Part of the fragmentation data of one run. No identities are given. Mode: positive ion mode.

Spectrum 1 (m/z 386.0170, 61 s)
strong (>30%): 174.039
medium (5-30%): 119.010 120.966 136.062 136.932 152.057 154.941 172.953 234.997
weak (<5%): 97.028 250.963 271.987 289.997

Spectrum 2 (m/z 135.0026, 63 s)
strong (>30%): 84.960
medium (5-30%): 87.100 102.970

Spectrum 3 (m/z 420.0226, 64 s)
strong (>30%): 287.980 305.991 420.021
medium (5-30%): 154.941 172.952 269.970 384.003 402.009
weak (<5%): 97.028 136.932 218.246 288.986 365.990

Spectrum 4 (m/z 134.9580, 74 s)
strong (>30%): 84.960
medium (5-30%): 102.969 120.285 127.849

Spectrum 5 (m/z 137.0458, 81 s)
strong (>30%): 137.045
medium (5-30%): 74.953 90.947 118.943
weak (<5%): 72.937

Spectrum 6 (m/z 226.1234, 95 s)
strong (>30%): 162.084 179.112 180.118 226.122
medium (5-30%): 90.977 134.090 135.096 136.070 161.076 161.102 163.091 181.916 199.008 208.959 212.964
weak (<5%): 144.998 162.106 209.096

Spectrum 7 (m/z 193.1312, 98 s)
strong (>30%): 84.960 100.991 132.971 135.044 146.968 164.981 165.009 174.991 178.958
medium (5-30%): 56.965 90.948 116.975 146.996 147.966 160.966 179.954 183.018 193.128

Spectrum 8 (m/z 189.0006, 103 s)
strong (>30%): 174.989 189.001
medium (5-30%): 82.942 84.960 118.963 133.951 146.994 156.978 161.983 170.913 170.962 170.991
weak (<5%): 72.080 100.952 116.053 132.980 146.957 158.991

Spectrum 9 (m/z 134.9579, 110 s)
strong (>30%): 84.960
medium (5-30%): 56.368 64.325 71.339 99.999

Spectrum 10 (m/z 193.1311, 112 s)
strong (>30%): 84.960 132.970 135.044 146.968 164.980 165.008 178.960
medium (5-30%): 58.066 90.948 100.991 116.976 136.954 146.997 150.978 160.964 174.992 183.019 193.129

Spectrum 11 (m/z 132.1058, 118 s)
strong (>30%): 87.100
medium (5-30%): 56.942 72.937 74.953 86.096 86.953 88.968 90.948 102.948 104.963 118.942
weak (<5%): 57.033 88.932 122.974 124.974

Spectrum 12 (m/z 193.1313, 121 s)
strong (>30%): 84.960 90.948 100.991 132.972 135.043 146.969 146.997 160.964 164.981 165.008 174.991 178.960 183.018 193.128
medium (5-30%): 58.065 118.943 136.953 147.967

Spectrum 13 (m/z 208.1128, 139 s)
strong (>30%): 162.108 208.113
medium (5-30%): 135.097 161.101
weak (<5%): 84.959 160.938 163.001 163.110 178.948 189.096 190.951 190.992

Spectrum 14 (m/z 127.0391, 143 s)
strong (>30%): 113.019 127.035
medium (5-30%): 80.992 82.065 95.008 97.008 99.003 109.028 111.023
weak (<5%): 55.013 57.044 81.032 81.070 90.903 108.914

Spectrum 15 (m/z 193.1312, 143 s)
strong (>30%): 84.960 132.971 135.044 146.968 164.979 165.010 178.960
medium (5-30%): 56.965 90.948 100.991 116.975 146.996 147.966 148.964 160.967 174.992 183.018 193.129

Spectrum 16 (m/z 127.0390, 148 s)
strong (>30%): 113.019 127.035
medium (5-30%): 99.003 109.028
weak (<5%): 57.045 80.993 81.070 82.065 95.008 97.007 108.913 109.063 111.024

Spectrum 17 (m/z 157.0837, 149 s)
strong (>30%): 84.960 88.953 112.966 128.987 157.081
medium (5-30%): 91.940 92.948 102.970 106.963 114.971 115.970 120.944 120.981 129.986 138.954 142.938 143.002 144.001

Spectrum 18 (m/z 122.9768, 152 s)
strong (>30%): 72.936 95.049 113.017
medium (5-30%): 79.053 80.048 81.069 86.954 86.964 90.902 90.946 95.084 96.043 97.007 99.001 104.962 105.000 106.941 111.022

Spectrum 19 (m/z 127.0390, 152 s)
strong (>30%): 113.019 127.035
medium (5-30%): 99.003 109.029 111.023
weak (<5%): 51.946 80.992 81.070 82.065 84.044 90.904 95.009 97.008 109.064 110.024

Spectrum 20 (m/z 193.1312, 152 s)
strong (>30%): 84.960 116.976 132.972 135.044 160.967 164.981 165.009 178.961 178.973
medium (5-30%): 90.948 136.953 146.968 146.997 147.966 148.965 150.979 174.991 193.128

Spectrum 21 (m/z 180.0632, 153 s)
strong (>30%): 84.960
medium (5-30%): 102.970 139.018 148.976 163.003 180.063
weak (<5%): 98.986 103.939 111.023 116.983 120.981 121.007 121.950 125.003 134.994 144.993 147.966 166.986

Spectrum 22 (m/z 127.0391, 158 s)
strong (>30%): 113.019 127.036
medium (5-30%): 99.003 109.028
weak (<5%): 57.045 80.993 81.033 81.070 82.065 95.008 97.007 111.022

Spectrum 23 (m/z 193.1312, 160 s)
strong (>30%): 132.971 135.044 164.981 178.973
medium (5-30%): 58.065 84.960 90.948 100.991 105.958 116.976 146.969 146.996 147.966 148.965 150.982 160.965 165.008 193.130

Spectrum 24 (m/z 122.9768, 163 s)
strong (>30%): 72.937 95.049
medium (5-30%): 67.053 79.053 80.049 81.069 84.959 86.954 90.902 90.946 95.084 96.043 97.006 99.002 104.962 113.017

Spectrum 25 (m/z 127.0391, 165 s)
strong (>30%): 113.019
medium (5-30%): 95.007 99.003 111.022
weak (<5%): 80.993 81.069 82.064 84.044 97.007 100.075 109.027 110.023

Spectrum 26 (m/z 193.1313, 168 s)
strong (>30%): 132.972 135.044
medium (5-30%): 58.065 84.960 90.948 116.976 118.943 136.953 146.968 146.996 147.966 148.964 150.982 160.966 164.980 165.008 178.973 193.130

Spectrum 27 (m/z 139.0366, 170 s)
strong (>30%): 74.096 84.960
medium (5-30%): 88.952 105.113

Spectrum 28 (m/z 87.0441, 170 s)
strong (>30%): 87.044
medium (5-30%): 69.069 70.065 71.013

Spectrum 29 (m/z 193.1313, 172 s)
strong (>30%): 132.968 135.044
medium (5-30%): 58.065 84.960 90.948 116.976 146.968 146.995 147.965 148.964 150.983 160.966 164.980 165.008 165.976 174.991 178.973 193.130

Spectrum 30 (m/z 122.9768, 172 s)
strong (>30%): 72.937 86.954 95.049 104.962 113.019
medium (5-30%): 67.053 72.944 79.053 80.048 81.069 84.958 90.902 90.947 95.084 96.043 99.002 106.942 108.957

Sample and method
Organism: Mus musculus
Mass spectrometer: Q Exactive HF
Material: pancreatic islets
Study: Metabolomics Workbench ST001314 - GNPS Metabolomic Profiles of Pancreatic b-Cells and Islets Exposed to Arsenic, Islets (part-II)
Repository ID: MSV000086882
